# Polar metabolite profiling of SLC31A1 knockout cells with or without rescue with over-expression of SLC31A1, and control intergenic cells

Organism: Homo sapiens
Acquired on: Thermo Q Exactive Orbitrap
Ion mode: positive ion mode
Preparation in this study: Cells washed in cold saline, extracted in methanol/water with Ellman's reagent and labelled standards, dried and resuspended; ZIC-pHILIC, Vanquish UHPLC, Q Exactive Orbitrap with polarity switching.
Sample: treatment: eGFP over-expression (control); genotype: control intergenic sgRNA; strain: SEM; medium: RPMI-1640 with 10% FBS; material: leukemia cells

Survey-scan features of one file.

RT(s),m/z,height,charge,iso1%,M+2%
332,336.023,4.0e6,-,-,-
332,141.066,3.7e6,1,6,-
334,111.055,3.5e7,1,6,-
334,129.066,1.9e7,1,6,-
334,144.982,1.1e7,1,4,43
334,173.092,7.0e6,1,9,-
335,132.102,2.1e8,1,0,-
335,133.105,1.5e7,1,3,-
337,139.119,7.8e7,1,0,1
337,86.096,4.8e7,-,-,-
337,159.076,5.4e6,1,7,-
337,83.060,5.2e6,-,-,-
337,418.961,3.9e6,1,18,10
337,138.116,3.3e6,-,-,-
337,814.934,2.6e6,1,32,23
343,204.123,2.1e7,1,10,1
343,192.086,7.2e6,1,7,-
343,221.092,6.4e6,1,12,-
343,271.038,5.9e6,1,13,5
343,188.092,3.2e6,-,-,-
348,118.086,1.8e8,-,-,-
350,228.196,2.6e6,-,-,-
351,112.050,2.8e6,1,5,18
354,104.071,3.2e6,-,-,-
356,118.081,3.6e6,-,-,-
358,162.076,4.4e6,-,-,-
358,187.071,3.4e6,1,12,-
361,86.096,5.1e7,1,6,-
361,231.097,3.0e6,-,-,-
362,118.086,4.5e8,1,0,-
362,92.110,1.5e7,-,-,-
364,119.089,2.6e7,1,8,-
364,118.082,3.8e6,-,-,-
367,118.091,2.9e6,-,-,-
367,120.065,2.7e6,-,-,-
374,90.055,1.2e7,-,-,-
374,133.072,1.1e7,1,3,-
375,155.054,1.0e7,1,4,-
378,90.055,2.3e7,-,-,-
380,141.066,9.9e6,-,-,-
381,188.070,1.8e7,1,13,-
381,205.097,1.7e7,1,13,-
383,118.123,1.1e8,1,0,-
383,119.126,7.8e6,1,3,-
383,104.071,3.6e6,-,-,-
383,143.081,3.1e6,-,-,-
383,151.062,2.6e6,1,9,7
385,156.072,4.9e7,-,-,-
385,150.058,4.4e7,1,0,5
385,138.048,1.5e7,-,-,-
385,133.032,1.2e7,1,5,6
385,120.065,7.9e6,-,-,-
385,104.053,3.3e6,1,6,5
385,109.063,3.0e6,-,-,-
385,90.091,2.7e6,-,-,-
386,102.055,1.0e7,-,-,-
388,123.055,3.4e6,-,-,-
389,90.055,4.0e7,1,4,1
391,90.091,7.6e6,1,5,-
396,159.076,8.6e7,1,7,1
396,90.055,4.2e7,1,4,-
397,141.066,6.8e7,1,7,-
397,73.065,9.2e6,1,5,-
397,123.055,6.3e6,1,6,-
402,90.055,3.0e7,-,-,-
407,158.154,3.5e6,1,9,-
409,227.086,4.9e6,1,6,-
412,118.086,8.1e7,1,6,1
412,132.102,2.7e7,1,7,-
412,143.081,1.1e7,-,-,-
412,156.072,1.1e7,-,-,-
412,150.058,1.0e7,-,-,-
412,139.119,9.0e6,-,-,-
412,86.096,6.9e6,-,-,-
412,161.092,6.5e6,1,7,9
412,155.081,6.4e6,1,10,-
412,188.071,5.6e6,-,-,-
412,125.071,5.2e6,1,6,-
412,836.916,4.2e6,1,32,-
412,205.097,4.0e6,1,10,-
412,204.123,3.9e6,-,-,-
412,111.055,3.9e6,-,-,-
412,112.087,3.8e6,-,-,-
412,138.048,3.7e6,-,-,-
412,73.076,3.6e6,-,-,-
412,158.118,3.5e6,-,-,-
412,133.032,3.0e6,-,-,-
412,185.092,3.0e6,-,-,-
412,111.092,2.7e6,-,-,-
412,173.092,2.6e6,-,-,-
413,219.097,2.6e6,1,10,-
417,436.143,1.0e7,1,16,4
417,211.069,4.7e6,-,-,-
418,143.045,4.4e7,1,5,1
418,127.050,3.3e7,1,5,-
418,125.035,2.8e7,1,6,-
418,166.061,2.3e7,1,8,1
418,109.040,1.0e7,1,6,-
418,171.076,8.9e6,1,7,-
418,113.035,5.7e6,-,-,-
